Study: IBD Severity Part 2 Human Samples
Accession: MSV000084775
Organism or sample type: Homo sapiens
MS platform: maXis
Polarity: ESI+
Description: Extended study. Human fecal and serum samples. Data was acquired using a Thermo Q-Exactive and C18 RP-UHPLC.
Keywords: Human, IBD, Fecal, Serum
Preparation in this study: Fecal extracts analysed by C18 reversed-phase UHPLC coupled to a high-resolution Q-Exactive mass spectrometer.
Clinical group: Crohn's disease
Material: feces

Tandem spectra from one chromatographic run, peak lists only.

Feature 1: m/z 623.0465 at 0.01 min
558.016 <31>
541.011 <14>
540.007 <100>
477.990 <40>
475.993 <18>
455.986 <19>
415.974 <14>
413.977 <16>
393.973 <17>
331.954 <9>

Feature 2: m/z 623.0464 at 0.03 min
558.017 <30>
541.009 <11>
540.006 <100>
477.991 <37>
475.994 <20>
455.988 <19>
415.974 <12>
413.977 <13>
393.971 <19>
331.955 <10>

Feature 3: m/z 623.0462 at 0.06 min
558.016 <25>
541.010 <12>
540.006 <100>
477.990 <33>
475.994 <15>
455.988 <13>
415.973 <8>
413.978 <10>
393.971 <13>
331.954 <7>

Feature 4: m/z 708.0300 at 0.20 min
705.995 <6>
691.005 <5>
690.007 <17>
688.008 <6>
603.020 <4>
602.020 <25>
582.019 <6>
90.110 <5>
89.108 <100>
72.081 <48>

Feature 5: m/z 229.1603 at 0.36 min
143.090 <8>
142.086 <80>
126.092 <6>
124.076 <5>
114.092 <11>
114.055 <12>
98.062 <5>
96.081 <35>
71.069 <7>
70.066 <100>

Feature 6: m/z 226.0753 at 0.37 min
142.087 <100>
136.074 <4>
114.090 <4>
114.057 <6>
96.081 <25>
70.066 <72>
68.051 <7>

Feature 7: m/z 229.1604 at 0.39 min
143.091 <7>
142.087 <100>
116.071 <4>
114.091 <4>
114.055 <12>
98.060 <4>
97.088 <5>
96.081 <38>
70.066 <90>
68.051 <4>

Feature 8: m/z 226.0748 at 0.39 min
142.087 <100>
124.076 <3>
114.091 <11>
114.055 <16>
97.090 <6>
96.081 <32>
70.065 <84>

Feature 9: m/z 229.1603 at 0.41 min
143.090 <5>
142.087 <94>
116.070 <4>
114.091 <9>
114.056 <13>
98.060 <6>
96.081 <36>
71.068 <4>
70.066 <100>
68.050 <5>

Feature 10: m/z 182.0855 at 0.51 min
136.076 <10>
123.045 <7>
119.049 <30>
107.050 <20>
105.048 <6>
96.054 <5>
95.050 <40>
91.055 <100>
77.041 <11>
56.943 <5>

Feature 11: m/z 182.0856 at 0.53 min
136.075 <7>
119.049 <17>
118.065 <9>
107.049 <25>
95.050 <30>
92.058 <7>
91.054 <100>
77.040 <7>
65.040 <10>
56.944 <7>

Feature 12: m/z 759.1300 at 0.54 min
721.955 <5>
624.036 <3>
623.031 <14>
622.029 <100>
139.095 <3>
138.092 <21>
121.065 <29>

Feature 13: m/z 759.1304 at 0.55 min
624.038 <3>
623.032 <14>
622.030 <100>
138.091 <23>
121.065 <31>

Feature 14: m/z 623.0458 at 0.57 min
558.015 <32>
541.007 <12>
540.006 <100>
477.989 <35>
475.993 <22>
455.985 <19>
415.974 <12>
413.976 <9>
393.970 <21>
331.954 <8>

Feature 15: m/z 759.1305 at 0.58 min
623.033 <17>
622.029 <100>
138.092 <21>
121.065 <33>

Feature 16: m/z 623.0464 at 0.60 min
558.017 <34>
541.010 <10>
540.007 <100>
477.990 <37>
475.994 <23>
455.990 <19>
415.972 <15>
413.977 <16>
393.972 <20>
331.956 <8>

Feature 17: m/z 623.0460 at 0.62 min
558.015 <30>
541.010 <10>
540.007 <100>
477.990 <31>
475.996 <19>
455.988 <14>
415.972 <9>
413.978 <10>
393.970 <17>
351.962 <7>

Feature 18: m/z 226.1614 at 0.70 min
142.087 <100>
124.076 <5>
114.092 <6>
114.055 <9>
96.081 <34>
70.066 <56>
68.051 <3>

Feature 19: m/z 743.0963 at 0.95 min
705.983 <4>
645.011 <19>
644.010 <100>
122.059 <15>

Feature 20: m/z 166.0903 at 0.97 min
120.081 <33>
105.046 <14>
104.057 <6>
103.054 <100>
95.049 <8>
93.071 <8>
91.054 <26>
84.960 <9>
79.055 <12>
77.039 <36>

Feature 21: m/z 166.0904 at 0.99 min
120.081 <33>
105.045 <17>
104.058 <8>
103.054 <100>
95.050 <10>
93.070 <8>
91.054 <17>
84.961 <7>
79.055 <10>
77.039 <22>

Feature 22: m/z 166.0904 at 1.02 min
120.081 <37>
105.045 <11>
104.058 <7>
103.055 <100>
102.048 <4>
95.050 <12>
91.054 <23>
84.961 <4>
79.054 <9>
77.039 <30>

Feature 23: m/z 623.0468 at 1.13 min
558.017 <30>
541.008 <10>
540.006 <100>
477.989 <36>
475.994 <21>
455.989 <20>
415.974 <12>
413.976 <10>
393.972 <16>
331.953 <9>

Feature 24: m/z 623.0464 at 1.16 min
558.017 <34>
541.008 <13>
540.007 <100>
477.988 <41>
475.995 <16>
455.986 <15>
415.971 <10>
413.979 <10>
393.969 <17>
331.951 <7>

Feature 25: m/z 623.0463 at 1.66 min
558.018 <27>
541.009 <11>
540.006 <100>
477.988 <32>
475.996 <16>
455.987 <19>
415.972 <9>
413.976 <12>
393.970 <13>
331.956 <7>

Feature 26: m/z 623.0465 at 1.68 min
558.016 <33>
541.009 <11>
540.007 <100>
477.989 <34>
475.992 <17>
455.987 <18>
415.973 <13>
413.978 <9>
393.971 <18>
331.953 <8>

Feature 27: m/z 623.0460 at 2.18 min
558.017 <29>
541.010 <13>
540.007 <100>
477.991 <37>
475.994 <20>
455.988 <14>
415.970 <10>
413.976 <11>
393.970 <13>
331.952 <8>

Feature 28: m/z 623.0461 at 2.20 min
558.016 <29>
541.007 <12>
540.006 <100>
477.992 <36>
475.994 <26>
455.987 <18>
415.970 <13>
413.978 <9>
393.970 <14>
351.963 <11>

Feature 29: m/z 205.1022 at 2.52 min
146.062 <21>
144.080 <23>
143.072 <43>
142.065 <16>
132.080 <30>
130.064 <25>
118.066 <100>
117.059 <30>
115.054 <42>
91.054 <19>

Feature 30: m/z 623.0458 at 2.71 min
558.018 <34>
541.011 <15>
540.008 <100>
477.990 <40>
475.995 <20>
455.985 <18>
415.972 <11>
413.976 <12>
393.970 <17>
331.954 <9>
